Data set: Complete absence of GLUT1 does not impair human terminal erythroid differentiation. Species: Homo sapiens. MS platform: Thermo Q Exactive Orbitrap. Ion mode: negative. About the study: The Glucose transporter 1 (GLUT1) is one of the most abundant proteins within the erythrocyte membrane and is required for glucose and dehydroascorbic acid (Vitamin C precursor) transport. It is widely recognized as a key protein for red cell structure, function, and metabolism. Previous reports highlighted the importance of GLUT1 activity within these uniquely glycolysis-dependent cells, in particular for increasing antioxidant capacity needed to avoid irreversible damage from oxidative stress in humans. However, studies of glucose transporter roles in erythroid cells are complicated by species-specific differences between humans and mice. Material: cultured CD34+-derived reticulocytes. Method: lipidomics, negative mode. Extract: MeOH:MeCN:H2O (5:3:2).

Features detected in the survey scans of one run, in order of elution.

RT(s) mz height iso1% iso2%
221 1158.171 1.8e4 - -
221 299.044 1.6e4 - -
222 653.460 2.6e4 - -
222 237.092 2.4e4 - -
222 183.004 1.7e4 - -
222 1173.762 4.0e4 - -
222 606.449 2.6e4 - -
222 465.468 2.6e4 - -
222 154.050 2.0e4 - -
222 183.138 1.8e4 - -
222 266.152 1.7e4 - -
222 270.216 1.5e4 - -
223 782.547 3.1e4 51 -
223 395.390 1.7e4 - -
223 675.187 1.7e4 - -
223 240.058 1.7e4 - -
223 683.584 8.9e4 - -
223 759.761 5.8e4 58 -
223 702.544 2.5e4 - -
224 577.594 4.3e4 - -
224 357.156 1.5e4 - -
224 680.551 3.0e4 - -
224 831.818 2.5e4 - -
224 231.135 2.4e4 - -
224 159.077 1.8e4 - -
224 172.142 1.7e4 - -
225 591.609 4.4e4 46 -
225 479.484 3.5e4 - -
225 157.061 2.1e4 - -
225 615.171 2.1e4 - -
225 376.185 2.0e4 - -
225 787.676 1.7e4 - -
225 207.114 1.5e4 - -
225 194.853 2.2e4 - -
225 493.500 2.1e4 - -
226 170.081 2.1e4 - -
226 578.597 1.9e4 - -
226 255.088 1.7e4 - -
226 156.066 1.5e4 - -
226 801.808 5.4e4 53 -
